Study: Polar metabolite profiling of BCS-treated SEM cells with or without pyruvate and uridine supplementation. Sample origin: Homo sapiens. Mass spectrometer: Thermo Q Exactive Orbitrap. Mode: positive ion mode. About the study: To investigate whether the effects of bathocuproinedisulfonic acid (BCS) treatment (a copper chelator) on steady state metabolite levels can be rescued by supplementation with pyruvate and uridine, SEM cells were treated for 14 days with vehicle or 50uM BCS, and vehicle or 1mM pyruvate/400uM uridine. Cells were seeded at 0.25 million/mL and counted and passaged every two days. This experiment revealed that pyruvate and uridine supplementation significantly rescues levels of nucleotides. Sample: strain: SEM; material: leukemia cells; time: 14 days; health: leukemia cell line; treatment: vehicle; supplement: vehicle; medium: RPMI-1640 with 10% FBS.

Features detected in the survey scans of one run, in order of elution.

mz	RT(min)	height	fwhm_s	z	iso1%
109.101	7.40	4.5e4	38	-	-
75.055	7.40	4.0e4	52	-	-
241.154	7.42	3.9e5	18	-	-
308.132	7.42	1.5e5	23	-	-
312.113	7.42	6.3e4	38	-	-
368.262	7.42	4.8e4	29	-	-
123.091	7.42	4.6e4	18	-	-
103.955	7.42	4.6e4	13	-	-
266.087	7.42	4.2e4	30	-	-
294.053	7.45	3.3e5	158	-	-
203.138	7.45	2.2e5	12	-	-
115.039	7.45	1.5e5	20	-	-
314.145	7.45	5.2e4	15	-	-
208.169	7.45	4.8e4	63	-	-
211.053	7.45	4.8e4	21	-	-
125.096	7.45	4.1e4	41	-	-
97.076	7.45	3.5e4	11	-	-
301.030	7.47	8.7e4	17	-	-
227.054	7.47	7.6e4	14	-	-
456.161	7.47	6.7e4	14	-	-
307.112	7.47	6.5e4	19	-	-
170.027	7.47	4.9e4	82	-	-
132.065	7.47	4.6e4	26	-	-
130.105	7.47	3.9e4	11	-	-
94.065	7.47	3.5e4	12	-	-
285.057	7.50	4.0e5	18	1	13
131.162	7.50	9.6e4	74	-	-
217.081	7.50	6.4e4	24	-	-
189.123	7.52	3.4e5	14	-	-
124.087	7.52	2.0e5	86	-	-
118.065	7.52	1.2e5	14	-	-
192.120	7.52	7.4e4	11	-	-
197.044	7.52	6.9e4	20	-	-
430.237	7.52	6.9e4	9	-	-
453.171	7.52	6.6e4	9	-	-
123.099	7.52	6.3e4	107	-	-
182.092	7.52	6.1e4	8	-	-
366.137	7.52	6.0e4	11	-	-
431.381	7.52	6.0e4	41	-	-
301.051	7.52	5.3e4	8	-	-
758.211	7.52	5.3e4	49	-	-
77.038	7.52	4.7e4	6	-	-
242.157	7.52	4.7e4	20	-	-
230.065	7.52	4.7e4	14	-	-
237.195	7.52	4.7e4	53	-	-
95.060	7.52	4.2e4	73	-	-
147.044	7.55	5.1e5	12	-	-
399.143	7.55	4.0e5	12	-	-
144.096	7.55	3.6e5	11	-	-
389.117	7.55	2.6e5	12	1	24
194.112	7.55	2.0e5	14	-	-
130.122	7.55	1.2e5	35	-	-
129.064	7.55	1.0e5	11	-	-
440.102	7.55	8.4e4	20	-	-
183.078	7.55	7.4e4	17	-	-
114.072	7.55	7.0e4	11	-	-
143.154	7.55	5.5e4	50	-	-
141.138	7.55	5.2e4	46	-	-
270.085	7.55	4.9e4	8	-	-
247.226	7.55	4.4e4	47	-	-
101.070	7.55	3.9e4	17	-	-
212.148	7.55	3.5e4	17	-	-
173.081	7.57	5.4e5	14	-	-
122.081	7.57	4.6e5	12	-	-
129.091	7.57	1.6e5	12	-	-
155.070	7.57	1.2e5	17	-	-
91.054	7.57	1.0e5	15	-	-
319.062	7.57	9.1e4	20	-	-
98.077	7.57	9.1e4	11	-	-
192.096	7.57	8.4e4	6	-	-
137.059	7.57	8.3e4	12	-	-
457.302	7.57	6.7e4	152	-	-
126.072	7.57	6.6e4	11	-	-
174.076	7.57	6.3e4	14	-	-
86.096	7.57	6.0e4	35	-	-
383.149	7.57	5.9e4	14	-	-
190.101	7.57	5.8e4	11	-	-
415.007	7.57	5.7e4	29	-	-
192.038	7.57	5.0e4	9	-	-
192.179	7.57	4.4e4	8	-	-
226.074	7.57	4.2e4	14	-	-
172.169	7.57	3.8e4	24	-	-
81.044	7.57	3.8e4	15	-	-
126.091	7.57	3.6e4	15	-	-
256.092	7.60	2.1e5	15	-	-
192.101	7.60	1.5e5	12	-	-
182.074	7.60	8.1e4	15	-	-
189.086	7.60	7.9e4	15	-	-
262.091	7.60	7.4e4	23	-	-
388.252	7.60	5.2e4	30	-	-
410.008	7.60	5.1e4	11	-	-
440.941	7.60	5.0e4	9	-	-
171.076	7.60	4.6e4	14	-	-
190.126	7.60	4.2e4	8	-	-
272.185	7.60	4.1e4	18	-	-
204.122	7.60	3.7e4	14	-	-
216.195	7.60	3.6e4	29	-	-
786.156	7.62	2.1e5	12	1	34
177.159	7.62	1.6e5	41	-	-
201.050	7.62	7.5e4	17	-	-
